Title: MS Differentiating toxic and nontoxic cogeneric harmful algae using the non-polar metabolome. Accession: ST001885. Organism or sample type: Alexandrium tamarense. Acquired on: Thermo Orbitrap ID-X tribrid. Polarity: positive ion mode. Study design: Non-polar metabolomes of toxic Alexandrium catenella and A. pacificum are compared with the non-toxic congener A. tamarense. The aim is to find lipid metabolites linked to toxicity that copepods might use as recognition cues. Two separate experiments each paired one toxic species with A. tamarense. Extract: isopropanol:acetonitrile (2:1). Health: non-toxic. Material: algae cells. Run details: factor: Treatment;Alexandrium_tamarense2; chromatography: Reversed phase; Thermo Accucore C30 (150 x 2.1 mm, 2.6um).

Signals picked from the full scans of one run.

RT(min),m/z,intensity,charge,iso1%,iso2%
7.43,948.765,7.2e5,1,77,-
7.44,1814.432,3.6e6,1,49,25
7.44,1763.412,3.1e6,1,115,81
7.44,969.774,2.0e6,-,-,-
7.44,1813.428,1.9e6,-,-,-
7.44,782.724,1.8e6,1,59,-
7.44,1737.397,1.7e6,1,100,92
7.44,1787.413,1.5e6,1,151,-
7.44,968.770,1.3e6,-,-,-
7.44,897.838,8.1e5,-,-,-
7.44,932.771,7.4e5,-,-,-
7.45,852.708,3.5e6,1,70,21
7.45,945.694,3.4e6,1,64,24
7.45,938.781,2.8e6,1,58,-
7.45,1864.447,8.5e5,1,92,-
7.46,826.692,4.0e6,1,64,15
7.46,928.739,3.8e6,1,80,28
7.46,892.796,2.1e6,1,63,18
7.46,958.786,2.0e6,1,68,-
7.46,972.801,1.8e6,1,83,-
7.46,173.448,1.0e6,-,-,-
7.46,1518.077,7.8e5,1,83,-
7.46,1379.382,7.6e5,1,61,-
7.46,997.805,7.6e5,-,-,-
7.46,1488.203,7.3e5,-,-,-
7.47,866.781,2.0e6,1,86,24
7.47,810.698,1.3e6,1,53,-
7.47,893.663,8.5e5,1,42,-
7.48,1018.786,3.0e6,1,81,30
7.48,1106.838,7.9e5,1,65,-
7.49,1068.802,4.1e6,1,97,42
7.49,1544.093,3.2e6,1,94,56
7.49,1430.999,1.5e6,1,108,54
7.49,836.713,1.0e6,1,53,-
7.50,764.677,5.3e6,1,42,14
7.50,786.734,4.2e6,1,55,14
7.50,884.771,4.0e6,1,71,22
7.50,873.838,3.0e6,1,57,20
7.50,898.786,2.5e6,1,61,24
7.50,1062.849,2.4e6,1,84,32
7.50,887.854,2.0e6,1,57,17
7.50,819.648,1.8e6,1,60,15
7.50,1076.864,1.5e6,1,76,31
7.50,842.724,1.3e6,-,-,-
7.50,808.739,1.3e6,1,53,-
7.50,834.755,1.0e6,1,65,-
7.50,1591.175,8.8e5,1,126,83
7.50,806.703,8.4e5,1,45,-
7.50,1020.880,8.4e5,1,81,-
7.50,964.797,8.1e5,1,83,-
7.50,848.770,7.3e5,1,58,-
7.51,940.797,1.9e6,1,63,-
7.51,997.726,1.5e6,1,80,35
7.51,792.687,1.4e6,1,50,13
7.51,950.802,1.1e6,1,49,-
7.51,734.587,1.0e6,1,57,-
7.51,1419.138,9.1e5,1,95,38
7.51,1020.802,7.6e5,1,90,-
7.52,894.755,2.1e6,1,88,-
7.53,937.870,4.5e6,1,70,23
7.53,920.770,1.4e6,-,-,-
7.53,845.721,7.6e5,-,-,-
7.54,962.817,5.2e6,1,74,-
7.54,897.695,2.0e6,1,62,21
7.54,1715.412,1.4e6,-,-,-
7.54,1771.388,1.2e6,1,67,-
7.54,878.723,3.9e6,1,54,23
7.54,1026.849,3.5e6,1,80,-
7.54,1444.062,2.8e6,1,90,44
7.54,976.833,2.7e6,1,81,-
7.54,1765.428,2.3e6,1,111,85
7.54,895.749,1.7e6,-,-,-
7.54,1791.443,1.5e6,1,132,95
7.54,972.802,1.1e6,-,-,-
7.54,960.859,8.6e5,1,76,-
7.55,864.766,5.3e6,1,56,-
7.55,890.781,4.6e6,1,48,15
7.55,945.764,4.2e6,1,18,-
7.55,934.844,1.8e6,1,55,-
7.55,1815.444,1.6e6,1,167,109
7.55,1841.459,1.4e6,1,111,-
7.55,814.669,7.9e5,-,-,-
7.55,948.859,7.6e5,1,64,-
7.56,1424.392,5.0e6,1,127,-
7.56,1470.077,3.2e6,1,94,43
7.56,848.734,2.0e6,1,52,18
7.56,1716.416,1.8e6,-,-,-
7.56,970.786,1.6e6,-,-,-
7.56,1044.802,1.4e6,1,83,42
7.56,980.770,1.3e6,1,75,-
7.56,840.765,1.1e6,-,-,-
7.56,886.782,7.6e5,-,-,-
7.56,1228.969,7.6e5,1,84,39
7.57,818.724,4.8e6,1,50,15
7.57,1689.397,2.4e6,1,116,73
7.57,1639.381,1.3e6,1,101,69
7.57,846.755,1.2e6,1,66,-
7.57,1475.199,8.9e5,1,89,44
7.57,931.758,8.7e5,-,-,-
7.57,832.739,7.5e5,-,-,-
7.57,1452.403,7.4e5,1,116,103
7.57,1694.353,7.1e5,1,160,-
7.58,1613.366,2.6e6,1,106,73
7.58,1563.351,1.8e6,1,105,52
7.58,1739.413,1.3e6,1,144,95
7.58,839.753,9.0e5,-,-,-
7.58,887.789,7.4e5,-,-,-
7.58,1587.351,7.2e5,1,78,90
7.59,795.647,5.3e6,1,58,16
7.59,904.739,3.4e6,1,65,22
7.59,954.754,1.9e6,1,67,-
7.59,1663.382,1.4e6,1,147,90
7.59,1618.321,1.1e6,1,127,69
7.59,1637.366,8.2e5,1,80,-
7.59,1745.372,8.2e5,1,66,-
7.60,884.770,3.8e6,1,69,-
7.60,868.739,3.4e6,1,66,-
7.60,802.692,2.7e6,1,54,-
7.60,898.786,2.5e6,1,52,-
7.60,828.708,2.2e6,1,60,15
7.60,898.750,1.6e6,1,77,-
7.60,819.648,1.3e6,-,-,-
7.60,930.776,1.2e6,1,63,-
7.60,896.771,1.1e6,1,62,-
7.60,904.760,7.3e5,1,62,-
7.61,1407.137,2.2e6,1,80,34
7.61,866.781,1.7e6,1,47,22
7.61,726.661,1.6e6,1,42,-
7.61,812.734,1.2e6,1,75,-
7.61,871.737,1.1e6,-,-,-
7.61,930.755,1.1e6,-,-,-
7.62,995.789,1.6e6,-,-,-
7.62,752.677,1.0e6,1,45,-
7.63,1459.169,3.2e6,1,123,58
7.63,900.744,2.1e6,1,75,20
7.64,897.694,5.2e6,1,57,26
7.64,736.718,4.9e6,1,49,11
7.64,837.839,2.3e6,1,63,17
7.64,1520.092,1.3e6,1,118,54
7.65,1052.864,3.8e6,1,76,29
7.65,823.823,3.2e6,1,57,20
7.65,920.771,3.1e6,1,81,-
7.65,973.725,2.2e6,1,90,-
7.65,1817.460,2.2e6,1,116,72
7.65,1767.444,2.0e6,1,88,-
7.65,1489.216,1.9e6,1,111,69
7.65,1455.032,1.4e6,1,107,-
7.65,996.801,1.3e6,1,77,-
7.65,1515.231,1.3e6,1,96,53
7.65,972.782,1.1e6,-,-,-
7.65,1822.415,7.2e5,1,120,86
7.65,1772.398,7.0e5,1,116,-
7.65,947.710,5.4e6,1,51,23
7.65,948.801,1.3e6,1,80,-
7.65,1843.475,9.3e5,1,144,-
7.65,1867.475,9.1e5,1,161,98
7.65,1893.490,8.4e5,1,123,101
7.66,478.389,3.8e6,1,33,-
7.66,1070.817,3.1e6,1,88,39
7.66,1496.093,2.5e6,1,100,45
7.67,772.649,1.9e6,1,60,-
7.67,1120.833,1.5e6,1,83,28
7.67,1020.802,9.6e5,-,-,-
7.68,1458.077,2.2e6,1,89,43
7.68,1484.093,1.5e6,1,83,53
7.68,778.692,1.4e6,1,40,-
7.68,878.723,1.3e6,-,-,-
7.68,1742.432,1.2e6,-,-,-
7.68,1692.416,8.8e5,-,-,-
7.68,1527.420,7.6e5,1,88,74
7.69,926.817,5.2e6,1,72,29
7.69,821.663,4.9e6,1,55,17
7.69,847.679,3.6e6,1,68,17
7.69,1498.410,3.6e6,1,124,-
7.69,845.733,2.7e6,-,-,-
7.69,855.727,1.2e6,-,-,-
7.69,1615.382,1.1e6,1,114,70
7.69,875.854,9.7e5,-,-,-
7.69,1647.356,8.5e5,-,-,-
7.69,874.749,8.0e5,1,53,-
7.70,1572.124,2.9e6,1,102,55
7.70,1667.413,2.1e6,1,117,80
7.70,788.749,1.7e6,1,54,-
7.70,1546.108,1.2e6,1,113,70
7.70,1039.888,1.1e6,-,-,-
7.70,1132.854,1.0e6,1,93,-
7.70,872.771,9.3e5,-,-,-
7.70,1474.188,8.2e5,-,-,-
7.70,1673.371,7.6e5,1,55,-
7.71,890.781,1.5e6,1,58,-
7.71,1694.430,1.4e6,1,68,-
7.71,1459.031,8.9e5,1,77,-
7.72,896.771,4.0e6,1,66,-
7.72,1743.443,2.4e6,1,88,68
7.72,941.827,1.4e6,-,-,-
7.72,1774.414,9.9e5,1,117,60
7.72,1038.885,9.2e5,-,-,-
7.73,804.708,2.2e6,1,58,31
7.73,752.692,1.5e6,-,-,-
7.73,940.797,1.4e6,1,89,-
